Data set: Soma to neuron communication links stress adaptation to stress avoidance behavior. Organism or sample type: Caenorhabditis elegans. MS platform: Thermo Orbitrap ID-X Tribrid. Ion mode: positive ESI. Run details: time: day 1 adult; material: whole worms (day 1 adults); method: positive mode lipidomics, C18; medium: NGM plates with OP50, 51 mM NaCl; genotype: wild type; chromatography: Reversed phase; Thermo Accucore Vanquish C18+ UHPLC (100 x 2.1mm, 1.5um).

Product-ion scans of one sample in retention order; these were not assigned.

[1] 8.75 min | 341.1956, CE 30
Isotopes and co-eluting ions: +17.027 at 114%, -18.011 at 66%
51.382[85],61.104[98],109.241[100]

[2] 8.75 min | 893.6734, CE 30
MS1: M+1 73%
184.074[100],254.220[27],305.285[30],552.018[31]

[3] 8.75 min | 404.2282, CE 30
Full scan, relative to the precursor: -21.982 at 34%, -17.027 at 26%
80.953[58],88.112[100],332.806[57],362.115[69]

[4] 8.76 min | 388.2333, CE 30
57.012[99],96.059[95],167.108[91],286.106[100]

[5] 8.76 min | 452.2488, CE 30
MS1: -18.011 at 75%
53.010[93],143.079[89],244.045[100],284.092[94]

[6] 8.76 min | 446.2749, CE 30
72.556[75],73.047[100],83.071[72],84.281[77],97.663[89],99.045[86]

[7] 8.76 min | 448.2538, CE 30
53.621[90],55.302[76],65.587[100],82.183[81],94.053[87],213.772[95],220.912[90]

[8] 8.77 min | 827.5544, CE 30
126.916[6],146.981[76],184.073[72],327.285[14],504.546[7],524.318[10],611.505[14],623.506[23],645.487[100],769.473[41]

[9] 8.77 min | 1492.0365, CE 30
184.073[100],236.753[9],495.508[9],1391.750[11]

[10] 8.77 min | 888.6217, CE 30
184.074[100],256.886[34],263.180[30],527.383[33]

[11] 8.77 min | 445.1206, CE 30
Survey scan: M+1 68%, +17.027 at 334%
52.209[30],52.605[29],52.866[29],57.086[28],85.740[31],139.386[34],248.528[29],359.030[100]

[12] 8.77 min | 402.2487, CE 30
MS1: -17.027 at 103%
67.057[89],86.879[92],222.828[87],311.256[100]

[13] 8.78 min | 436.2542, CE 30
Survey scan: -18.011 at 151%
63.917[91],197.015[83],283.756[82],367.766[100]

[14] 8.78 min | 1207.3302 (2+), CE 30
184.073[100],490.330[11],524.314[19],609.476[6],631.470[13],632.472[11],814.535[10],815.548[6],832.334[7],1199.732[7]

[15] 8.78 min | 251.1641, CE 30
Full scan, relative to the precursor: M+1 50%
122.759[86],130.018[100]

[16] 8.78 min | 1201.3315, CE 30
127.909[10],184.074[100],387.701[11],392.771[13],619.464[11],629.205[12]

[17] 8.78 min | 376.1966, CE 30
68.202[86],77.102[100],79.403[90],113.335[79],123.080[84],134.725[98],143.323[93],146.482[84],178.709[92]

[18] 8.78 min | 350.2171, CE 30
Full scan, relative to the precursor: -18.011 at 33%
52.597[87],58.397[78],59.012[100],60.550[83],65.692[76],76.179[79],231.629[85],259.467[76]

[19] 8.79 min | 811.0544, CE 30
86.097[8],125.000[2],146.982[6],184.073[100],185.076[26],186.078[23],187.082[6],490.331[3],524.317[5],526.318[3]

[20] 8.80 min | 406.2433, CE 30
60.027[93],63.476[92],74.319[84],82.596[88],132.531[95],238.848[100],369.261[96]

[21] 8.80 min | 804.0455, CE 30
86.096[7],146.982[8],184.073[100],524.314[2],620.470[5],631.472[5],632.479[2]

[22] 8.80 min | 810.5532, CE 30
86.096[6],146.982[3],184.073[100],185.077[27],186.078[24],187.081[4],524.308[2],631.468[2],645.483[2]

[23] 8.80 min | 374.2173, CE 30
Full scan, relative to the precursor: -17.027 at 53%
53.240[96],63.953[100]

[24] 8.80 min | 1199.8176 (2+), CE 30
184.073[100],358.066[6],524.314[12],631.474[25],755.471[8],756.463[8],792.547[13],814.536[28],815.543[15],1045.224[6]

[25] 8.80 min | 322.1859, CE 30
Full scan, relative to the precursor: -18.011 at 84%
58.990[100],71.310[100],73.218[85],76.494[83],235.317[89],247.875[92]

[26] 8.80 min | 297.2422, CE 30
87.903[100],178.141[93],287.740[89]

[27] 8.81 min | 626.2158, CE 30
223.182[65],228.754[60],285.013[62],355.069[100]

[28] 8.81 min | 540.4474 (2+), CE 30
112.662[69],133.087[100],140.973[66],179.518[73],327.201[92],364.427[82],709.151[68]

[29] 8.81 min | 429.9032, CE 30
57.865[73],122.473[74],182.831[100]

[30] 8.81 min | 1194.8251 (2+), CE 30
184.073[100],204.597[17],391.438[18],481.728[19],1380.597[19],1846.227[20]

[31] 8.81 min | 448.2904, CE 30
66.069[82],83.708[79],104.175[100]

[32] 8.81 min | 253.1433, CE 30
51.980[72],72.645[76],76.813[80],179.222[100],246.680[79]

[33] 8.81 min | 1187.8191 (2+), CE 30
184.073[100],412.237[21],563.526[21],930.254[22]

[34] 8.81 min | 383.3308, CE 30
52.759[25],54.587[30],55.354[26],64.127[25],109.101[26],118.968[29],147.382[28],224.455[24],383.331[100]

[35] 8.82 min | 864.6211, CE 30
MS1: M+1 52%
109.877[4],184.073[100],202.920[5],305.220[4],527.771[5],689.085[5],806.566[8]

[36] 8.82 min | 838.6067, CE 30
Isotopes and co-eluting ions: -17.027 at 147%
109.076[17],115.845[19],184.072[100],264.112[20],302.905[19],366.106[20],767.154[19]

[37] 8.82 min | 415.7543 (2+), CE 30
88.918[45],99.440[34],112.684[33],119.085[42],141.545[45],155.329[33],162.129[35],170.095[47],341.179[100],490.334[44]

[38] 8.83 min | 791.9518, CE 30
86.096[3],184.073[100]

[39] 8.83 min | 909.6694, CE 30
184.073[100],300.012[5],301.015[6],524.317[10],792.559[6]

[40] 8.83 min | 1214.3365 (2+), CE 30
184.074[100],196.098[19],210.441[19],517.120[23]

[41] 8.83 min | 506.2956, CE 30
60.492[92],120.445[100],263.680[95],333.997[86]

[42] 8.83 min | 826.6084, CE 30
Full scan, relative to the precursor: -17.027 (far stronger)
90.170[7],132.394[8],176.620[7],184.073[100],394.184[7],417.869[8]

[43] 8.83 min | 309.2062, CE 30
61.636[85],62.950[92],109.214[86],278.354[93],283.591[100]

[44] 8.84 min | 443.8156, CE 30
65.313[93],87.120[88],407.760[100]

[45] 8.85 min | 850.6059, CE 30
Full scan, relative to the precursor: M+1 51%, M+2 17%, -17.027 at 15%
184.073[100],792.554[5]

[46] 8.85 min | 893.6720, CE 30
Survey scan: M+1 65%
184.073[100],187.838[23],198.337[26],292.454[20],546.119[23]

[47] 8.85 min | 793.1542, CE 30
86.096[3],184.073[100],185.076[4]

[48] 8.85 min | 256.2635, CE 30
59.839[22],65.619[21],69.578[26],111.098[22],139.832[21],256.263[100]

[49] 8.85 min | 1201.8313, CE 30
126.248[29],155.314[30],184.074[100],186.051[32],964.799[35]

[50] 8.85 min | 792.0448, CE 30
86.096[3],184.073[100]

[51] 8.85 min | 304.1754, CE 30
59.957[94],142.945[93],148.044[98],219.762[100]

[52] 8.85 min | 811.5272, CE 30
86.096[15],109.141[6],146.982[14],184.073[100],185.077[26],186.079[21],261.149[6],490.329[14],524.311[18],699.759[7]

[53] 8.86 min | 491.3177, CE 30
114.030[79],439.865[83],453.072[90],459.891[100]

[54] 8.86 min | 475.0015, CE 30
56.582[70],87.625[81],99.681[78],177.030[73],196.080[100],219.539[66],231.631[84]

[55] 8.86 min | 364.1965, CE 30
59.443[92],107.940[100]

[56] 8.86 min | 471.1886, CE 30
80.100[100],103.588[100],137.609[89],185.563[91]

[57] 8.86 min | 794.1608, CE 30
86.096[3],184.073[100],185.077[15]

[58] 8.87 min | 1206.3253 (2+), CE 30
181.695[8],184.073[100],467.436[10],490.328[18],524.315[33],631.469[18],632.487[11],792.554[20],811.534[11]

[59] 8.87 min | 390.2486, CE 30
55.828[28],68.087[30],128.400[30],149.024[100]

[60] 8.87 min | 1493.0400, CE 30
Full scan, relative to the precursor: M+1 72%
184.073[100],244.342[7],264.823[7],706.327[7]

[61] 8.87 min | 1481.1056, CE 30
184.043[2],184.073[100],185.077[4],792.563[2]

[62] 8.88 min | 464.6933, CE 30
87.939[100],149.907[84],283.008[87],413.317[88]

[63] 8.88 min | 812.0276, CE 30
86.096[45],120.112[12],184.073[100],186.080[20],490.331[36],524.317[33]

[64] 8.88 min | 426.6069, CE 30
182.403[94],276.696[100],386.308[96]

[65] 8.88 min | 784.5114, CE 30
184.073[100],185.077[38],186.078[30],426.809[16],477.170[18],643.788[18]

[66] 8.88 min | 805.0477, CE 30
86.096[5],125.000[2],146.982[2],184.073[100],185.077[5]

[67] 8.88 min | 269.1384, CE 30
58.253[77],69.200[76],138.042[82],157.051[100],202.367[76]

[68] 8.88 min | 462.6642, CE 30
84.873[95],190.155[100],241.161[92],374.651[95]

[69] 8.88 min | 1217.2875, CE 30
137.180[22],184.072[100],490.329[53],524.314[85],525.317[27],631.463[33],634.624[22],634.798[24],724.235[23]

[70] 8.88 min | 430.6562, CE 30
56.086[89],58.928[95],197.211[82],425.769[100]

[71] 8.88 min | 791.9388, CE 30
86.096[3],184.073[100]

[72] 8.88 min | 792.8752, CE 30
86.096[3],184.073[100],185.077[3]

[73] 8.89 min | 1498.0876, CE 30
184.073[100],730.540[5],768.551[5]

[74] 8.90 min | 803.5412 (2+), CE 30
184.073[100],524.315[4],620.477[5],631.467[9],632.475[5],755.470[5],756.469[3],814.533[6],815.549[3]

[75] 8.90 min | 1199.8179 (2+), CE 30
184.073[100],185.078[7],524.318[14],631.471[21],632.473[11],755.465[20],756.467[10],792.551[14],814.533[24],815.555[13]

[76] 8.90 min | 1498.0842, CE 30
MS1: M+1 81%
184.073[100],185.077[6],730.539[3],731.544[3],768.561[4],769.559[2]

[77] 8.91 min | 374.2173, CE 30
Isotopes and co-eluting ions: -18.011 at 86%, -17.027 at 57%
57.277[88],74.497[83],147.780[100],255.864[89]

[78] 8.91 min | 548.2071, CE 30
102.286[100],182.598[77],255.888[82],516.076[86]

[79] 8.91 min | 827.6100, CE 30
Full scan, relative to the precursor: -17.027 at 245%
146.982[23],161.007[6],184.073[100],251.891[6],451.758[7],623.497[8],645.484[38],769.481[13]

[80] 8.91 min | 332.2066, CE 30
62.422[97],80.202[100],129.600[98],300.687[94]

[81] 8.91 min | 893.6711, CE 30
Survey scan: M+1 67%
100.638[42],108.928[45],132.576[40],184.073[100],340.119[37]

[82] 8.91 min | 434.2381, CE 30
155.107[100],306.047[98],319.654[96],381.318[94]

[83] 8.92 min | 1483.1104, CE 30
184.073[100],185.077[3],692.517[4],792.557[4]

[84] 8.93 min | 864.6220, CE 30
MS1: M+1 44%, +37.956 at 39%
101.416[6],122.590[7],123.024[7],156.592[6],184.073[100],366.143[7]

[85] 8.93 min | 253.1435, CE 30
83.975[100],88.356[96],108.495[94],118.791[97],141.542[93],148.347[91]

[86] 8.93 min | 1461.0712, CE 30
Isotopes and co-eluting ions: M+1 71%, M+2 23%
184.073[100],185.076[7],730.536[5],731.541[4]

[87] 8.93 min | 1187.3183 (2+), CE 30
184.073[100],448.548[17],490.241[14],524.313[14],690.314[13],755.461[15],783.379[15],814.539[29],905.222[15]

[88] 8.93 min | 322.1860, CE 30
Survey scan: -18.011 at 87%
80.823[96],88.164[86],106.636[100],109.768[82],113.726[88]

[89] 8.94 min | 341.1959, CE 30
50.437[97],65.222[82],97.844[83],137.097[100],278.919[81]

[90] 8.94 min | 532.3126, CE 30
63.713[81],82.546[100],89.002[90],166.384[75],309.556[88],401.523[100]

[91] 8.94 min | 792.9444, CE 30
86.096[3],184.073[100],185.076[4]

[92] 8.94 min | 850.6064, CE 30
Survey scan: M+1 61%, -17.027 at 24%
184.073[100],792.556[7]

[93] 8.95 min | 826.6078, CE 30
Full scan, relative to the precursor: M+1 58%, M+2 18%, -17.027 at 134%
146.982[3],158.054[3],161.970[3],170.044[3],184.009[3],184.073[100],225.161[3],581.647[3],768.555[5]

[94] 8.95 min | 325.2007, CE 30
67.460[100],74.208[93],115.674[85]

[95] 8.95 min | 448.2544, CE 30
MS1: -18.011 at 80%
67.071[75],88.112[100],99.995[81],211.230[73]

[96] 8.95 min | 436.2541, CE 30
69.820[57],86.314[57],90.617[55],100.709[58],149.023[100],152.935[61],258.067[63]

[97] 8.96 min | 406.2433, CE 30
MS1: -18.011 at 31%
163.431[100],188.432[76],210.963[81]

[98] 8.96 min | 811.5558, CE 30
86.097[15],146.982[15],184.073[100],185.077[17],313.123[16],368.877[15],450.008[16]

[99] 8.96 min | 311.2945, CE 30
50.725[79],54.783[77],62.134[100],285.777[87],286.745[89]

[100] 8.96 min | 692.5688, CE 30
86.096[2],184.073[100]

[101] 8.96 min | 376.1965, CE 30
80.098[73],88.112[99],97.065[100],99.044[93],170.990[99],220.943[80]

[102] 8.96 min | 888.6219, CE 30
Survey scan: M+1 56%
159.108[8],184.073[100],540.075[11],830.568[10],847.083[9],847.322[9]

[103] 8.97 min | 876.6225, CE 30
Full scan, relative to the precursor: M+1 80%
184.073[100],266.815[4],306.954[4],394.318[4]

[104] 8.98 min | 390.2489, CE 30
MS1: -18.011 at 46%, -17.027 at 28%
149.023[100],175.072[12],178.163[12],237.882[14],367.656[13]

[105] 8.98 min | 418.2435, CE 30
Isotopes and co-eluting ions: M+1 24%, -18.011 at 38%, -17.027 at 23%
55.055[57],65.315[59],88.112[100],99.043[57],196.679[59]

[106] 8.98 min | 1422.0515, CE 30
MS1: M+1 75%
184.073[100],692.521[5],730.538[8],1394.575[3]

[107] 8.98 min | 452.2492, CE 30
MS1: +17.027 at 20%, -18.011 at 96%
66.169[52],100.531[51],110.695[55],133.087[100],256.538[63],308.103[57]

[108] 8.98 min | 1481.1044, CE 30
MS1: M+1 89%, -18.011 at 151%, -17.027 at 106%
180.121[8],184.073[100],263.703[7],289.327[8],395.419[9],404.279[8]

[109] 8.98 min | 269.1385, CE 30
54.951[89],56.951[90],67.096[94],99.087[86],99.952[85],127.076[93],129.132[90],151.068[96],191.110[89],210.844[100]

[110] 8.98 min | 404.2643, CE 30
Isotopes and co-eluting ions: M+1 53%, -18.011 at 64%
65.408[72],70.387[79],110.252[74],224.060[89],341.176[81],381.500[100]

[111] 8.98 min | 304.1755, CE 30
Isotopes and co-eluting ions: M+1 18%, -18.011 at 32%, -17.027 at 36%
113.061[96],117.529[93],150.256[100]

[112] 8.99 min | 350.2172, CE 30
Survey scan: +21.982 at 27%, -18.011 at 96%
63.436[80],80.069[83],93.059[79],123.351[79],164.279[86],174.717[100]

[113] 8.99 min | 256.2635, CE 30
58.371[15],61.881[15],68.026[18],81.431[16],100.577[16],115.817[16],171.369[14],256.264[100]

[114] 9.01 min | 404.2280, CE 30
88.112[100],126.844[35],264.000[38],277.083[38],285.139[34]

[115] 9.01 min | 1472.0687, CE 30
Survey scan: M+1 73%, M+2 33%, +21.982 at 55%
184.073[100],499.589[5],716.948[5],757.538[5],799.674[5],831.994[5],1047.313[5],1193.077[5],1440.914[5],1463.512[5]

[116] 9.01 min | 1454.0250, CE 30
151.354[19],180.621[14],184.074[100],840.927[17],1337.646[20]

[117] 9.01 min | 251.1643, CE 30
63.461[89],82.657[100],93.013[91],117.434[90]

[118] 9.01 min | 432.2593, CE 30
76.066[26],88.112[100],114.142[26],338.283[27]
